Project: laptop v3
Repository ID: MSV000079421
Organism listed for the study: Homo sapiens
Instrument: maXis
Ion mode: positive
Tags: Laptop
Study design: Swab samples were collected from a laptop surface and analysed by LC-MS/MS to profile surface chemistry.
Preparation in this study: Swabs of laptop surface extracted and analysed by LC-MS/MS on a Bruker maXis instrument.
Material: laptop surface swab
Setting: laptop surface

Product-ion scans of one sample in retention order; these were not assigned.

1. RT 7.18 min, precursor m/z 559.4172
strong (>30%): 301.2113 559.4166
medium (5-30%): 302.2142 557.3525 557.3900
weak (<5%): 134.1773 139.1096 151.0787 163.0664 177.1674 207.1418 209.1114 217.1158 219.0591 234.1337 257.2358 263.1634 275.0849 303.2162 313.2642 318.1758 333.1643 347.2535 348.2558 474.3734 493.3523 497.4281 515.3127

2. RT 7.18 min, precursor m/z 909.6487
strong (>30%): 909.6479
medium (5-30%): 509.3456
weak (<5%): 325.1623 329.1944 332.1921 333.1351 365.2660 387.2533 433.2555 439.3245 451.3188 475.3322 479.3164 481.3445 505.3466 510.3435 511.3630 521.3755 531.3199 567.3766 633.4232 635.4330 653.4133 739.4963 884.5668 905.5860 906.5692 907.5767

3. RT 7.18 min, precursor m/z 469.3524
strong (>30%): 315.1538 389.3652 405.3107 466.3237 467.3386 469.3492
medium (5-30%): 109.0661 109.1034 119.0852 121.0713 125.0974 133.0992 139.0745 147.0799 147.8406 153.0969 156.9294 157.0858 188.1097 219.2114 240.8570 300.0985 329.1619 401.2634 429.2952 453.4100 466.8025 467.4132

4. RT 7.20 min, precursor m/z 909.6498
strong (>30%): 909.6478
weak (<5%): 175.1116 181.0879 271.1588 365.2688 387.2458 435.2405 441.2297 449.3196 451.2942 452.3127 453.3247 463.3281 479.3336 481.3523 491.3224 505.3454 507.3722 529.2596 563.3502 581.3640 718.4928 847.5640 856.7150 905.5104 905.6087 906.5985 907.6004

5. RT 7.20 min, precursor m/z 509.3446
strong (>30%): 507.3175 507.3682 509.3430
medium (5-30%): 95.0542 95.0852 109.1035 122.1129 125.0618 133.0992 165.1308 168.0608 195.0642 214.1448 219.1409 239.2334 257.2420 266.1850 287.2119 294.2676 335.1125 337.2783 349.1846 413.3126 427.3380 429.2212 464.3508 469.3190 486.9377

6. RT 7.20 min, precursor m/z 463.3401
strong (>30%): 463.3386
medium (5-30%): 130.9902 138.0610 161.0969 173.1384 175.0748 175.1142 176.1499 177.1648 185.1385 196.0876 199.1148 204.1266 207.0948 236.0485 277.2153 301.0708 304.2743 308.9820 335.2473 383.3219 394.3685 409.3281 423.3069 427.6900 445.3042 460.3254 461.3165

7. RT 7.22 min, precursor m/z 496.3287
strong (>30%): 496.3289
medium (5-30%): 457.3222 493.3423 494.3409
weak (<5%): 50.9581 95.0889 123.0797 129.0535 151.0687 179.1099 195.2305 205.0962 219.1729 222.1622 223.1354 243.1217 246.1191 251.2398 261.1154 313.2730 321.3258 406.4078 422.2945 476.3324 478.3250 479.3394 481.3561 482.3622

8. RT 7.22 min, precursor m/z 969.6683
strong (>30%): 969.6700
medium (5-30%): 299.1939 421.2924 469.3363 475.2809 523.3645 524.3636 569.3566 571.4078 966.6354
weak (<5%): 58.9760 127.0374 153.0918 259.8733 351.3426 369.2244 376.1959 379.1909 385.2127 427.2905 449.3199 475.3781 493.3517 529.2633 535.3499 717.3016 965.5959 967.6212

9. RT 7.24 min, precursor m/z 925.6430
strong (>30%): 925.6429
medium (5-30%): 211.0906 523.3572 524.3617 922.0099 923.6142
weak (<5%): 168.1045 267.1166 314.2803 395.2073 428.2901 457.3340 463.3223 480.3687 481.3082 481.3585 505.3265 522.3775 523.4368 529.2996 529.3347 531.3654 677.9743 789.9959 921.6558 922.6233 923.0245 923.5801

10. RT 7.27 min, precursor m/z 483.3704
strong (>30%): 481.3535 483.3749
medium (5-30%): 61.0046 95.0834 97.0323 99.0742 121.1037 125.1008 142.9369 171.1014 176.0816 181.0665 203.1677 217.1411 225.1636 227.1259 230.1048 254.0885 329.9422 349.2298 361.2716 371.1769 383.2183 405.2917 421.1239 437.3512 441.2523 480.3425

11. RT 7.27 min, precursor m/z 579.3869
strong (>30%): 579.3892
medium (5-30%): 111.0460 119.0864 136.0916 143.8306 179.0706 211.0861 222.1363 225.0741 231.1618 235.2064 267.1211 268.1323 298.3105 313.2766 321.1664 323.1564 349.1592 355.8044 377.1929 446.2958 458.6978 464.3176 532.3759 545.7229 559.3987 576.3912 577.4062

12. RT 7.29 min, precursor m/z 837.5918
strong (>30%): 837.5923
medium (5-30%): 523.3594
weak (<5%): 152.1146 158.1152 163.1480 184.0785 245.0365 266.1238 293.2729 301.1507 337.1974 361.2135 403.3243 479.3279 495.3556 501.2906 521.3434 522.3378 549.3663 641.4350 658.4888 719.4590 833.3290 834.4698 835.3185 835.5392 835.5537 835.7930

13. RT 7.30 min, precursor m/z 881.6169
strong (>30%): 523.3633 881.6166
medium (5-30%): 105.0726 127.1185 147.1188 178.0953 197.0860 201.0870 206.0605 233.0836 369.2295 383.3063 421.3907 465.3174 487.2429 524.3595 526.3458 531.3669 545.3431 585.3475 627.4426 667.4901 743.5447 819.9564 877.5995 878.6137 879.5849 879.6061

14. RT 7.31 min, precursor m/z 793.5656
strong (>30%): 793.5662
weak (<5%): 82.0142 105.0541 113.0645 127.8683 161.0944 184.0738 193.1224 265.1188 289.1598 307.1672 311.1531 321.1768 347.1700 351.2576 365.1356 373.2431 401.1423 467.3491 699.0645 720.5681 749.7027 775.5223 789.5168 789.5897 790.5191 790.5716 791.5463

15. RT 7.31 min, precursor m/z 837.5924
strong (>30%): 837.5906
medium (5-30%): 835.5773
weak (<5%): 121.0998 184.0747 194.1184 241.1165 253.1433 304.0837 317.2474 323.1577 323.2685 465.3274 485.2415 485.3043 487.2575 489.3147 511.3260 513.3425 515.3493 523.3577 525.3644 557.4021 675.4762 679.4408 775.5648 819.5601 834.5530 835.5310

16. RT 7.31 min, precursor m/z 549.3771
strong (>30%): 211.0946 549.3763
medium (5-30%): 96.1118 119.0863 123.0861 125.0908 137.1257 141.0939 145.1044 166.0542 178.1349 185.1374 192.0901 210.0846 219.0615 235.1879 264.1613 267.1183 269.0608 311.2198 340.2834 361.2676 373.2289 471.4463 485.2601 490.3524 546.3436 547.3522

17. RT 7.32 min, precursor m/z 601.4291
strong (>30%): 599.4089 601.4297
medium (5-30%): 73.0632 84.9264 135.0819 136.0404 139.0769 139.1004 211.1321 271.1735 275.1256 288.2036 303.1586 318.2576 319.2588 321.2124 325.2307 327.1954 331.1960 401.2326 410.2783 431.2796 445.3422 449.3107 471.3513 532.3340 560.7733 565.3456

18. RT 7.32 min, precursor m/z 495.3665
strong (>30%): 109.1035 160.0814 165.1554 169.9714 183.1110 191.1817 200.1010 251.1301 313.2155 313.2709 379.2649 381.2770 382.2781 410.3105 423.2941 432.2919 492.3501 493.3570
medium (5-30%): 103.0521 131.0835 181.0824 206.9147 218.1530 266.1429 276.1656 314.2952 437.3041 480.3738

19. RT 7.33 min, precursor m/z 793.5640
strong (>30%): 793.5638
weak (<5%): 85.9408 167.0825 185.0740 199.1146 277.2071 335.1122 347.1769 363.1743 373.2328 393.3736 438.3096 449.3286 461.2298 465.3148 467.3426 475.3190 478.2964 485.2755 489.2964 529.3460 537.2693 591.1792 611.4598 680.3679 789.5090 790.5416 791.5241

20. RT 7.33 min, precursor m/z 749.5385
strong (>30%): 749.5372
weak (<5%): 133.0983 163.0726 269.2627 313.2758 320.1543 436.2409 481.2626 491.2689 505.3470 744.4349 745.5041 746.4670 746.5241 747.4870 747.5219

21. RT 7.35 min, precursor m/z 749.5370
strong (>30%): 749.5365
weak (<5%): 133.1044 171.0626 211.0939 269.1318 439.2269 449.2807 633.4297 745.4702 745.5095 746.5218 746.6851 747.5018 747.6533

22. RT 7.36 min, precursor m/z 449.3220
strong (>30%): 449.3206
weak (<5%): 109.1053 112.0452 119.0838 124.0717 133.0989 143.0893 155.0936 157.0985 161.1257 162.1026 174.9954 177.0940 177.8134 187.1526 212.1556 221.2264 278.2505 290.3606 297.2773 302.2443 321.1295 327.0834 346.4283 357.3200 377.3072 392.3443 447.3317

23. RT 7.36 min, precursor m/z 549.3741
strong (>30%): 549.3731
medium (5-30%): 209.0726 365.1280 483.2269 502.3665 546.3904 547.3610 547.4154
weak (<5%): 173.0333 191.1069 249.1162 249.1511 261.1376 264.1605 267.1292 277.1173 302.0577 339.2741 411.1355 418.6977 423.6847 464.6648 480.3244 485.4106 487.3710 491.3916 529.3980 531.3831

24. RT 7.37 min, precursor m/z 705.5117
strong (>30%): 705.5112
weak (<5%): 648.4387 703.4525 703.4965

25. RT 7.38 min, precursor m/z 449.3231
strong (>30%): 449.3232
medium (5-30%): 93.0663 95.0870 106.0714 132.0481 155.1036 175.1297 179.0806 193.0776 197.1272 198.0916 217.0701 220.1336 223.0968 276.2740 298.1721 319.2545 320.2632 337.2923 387.8085 406.3276 409.3153 433.3424 446.3131 446.3385 447.3142 447.3278 447.3425

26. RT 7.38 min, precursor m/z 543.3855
strong (>30%): 543.3843
medium (5-30%): 485.3806
weak (<5%): 105.0356 110.0671 111.0414 117.0722 143.0918 169.1036 171.1058 179.0993 193.0362 214.8609 216.1774 223.1116 243.1297 261.1274 269.2560 270.1867 271.2631 286.2786 289.1456 301.1807 309.1283 486.3813 537.5851 539.3802 540.9191 541.3658

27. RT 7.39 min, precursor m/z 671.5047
strong (>30%): 671.5037
medium (5-30%): 111.0435 154.0998 293.2106 401.2307 402.2273 420.2293 431.2527 509.3214 533.3885 668.4454 669.4492 669.6524
weak (<5%): 87.9246 109.1119 112.9290 148.0702 162.0647 171.0798 183.1133 199.1622 215.1863 225.0763 345.1966 403.2638 425.3730 427.3617 646.4335

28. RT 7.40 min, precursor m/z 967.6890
strong (>30%): 967.6899
weak (<5%): 135.1163 162.0623 184.0699 311.7212 345.2160 368.2052 377.3232 382.1942 389.2318 446.2905 449.3215 450.3286 453.2954 455.4105 458.2411 467.2281 491.3426 497.3575 507.3589 529.2787 533.3982 559.3647 659.5694 963.6910 963.7368 964.6069 965.2894

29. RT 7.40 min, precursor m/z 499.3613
strong (>30%): 499.3611
medium (5-30%): 135.1133 441.3571 496.3379 496.8427 497.3593
weak (<5%): 109.0639 109.1034 119.0809 131.0879 161.1295 171.8533 191.1760 193.0916 193.1225 226.0800 231.1249 237.1555 248.1450 249.9305 257.1432 311.3035 326.2100 332.2185 335.2215 342.2592 355.2524 448.3260

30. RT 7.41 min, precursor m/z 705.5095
strong (>30%): 705.5110
medium (5-30%): 703.4758
weak (<5%): 139.0720 175.1062 177.0853 184.0807 193.0999 209.1102 225.1430 227.1007 259.1213 335.1814 339.1760 349.1670 365.2616 366.1438 376.2039 451.2137 463.3377 471.8040 519.3695 535.3380 549.4135 591.3660 604.3888 627.3148 642.3751 702.4959
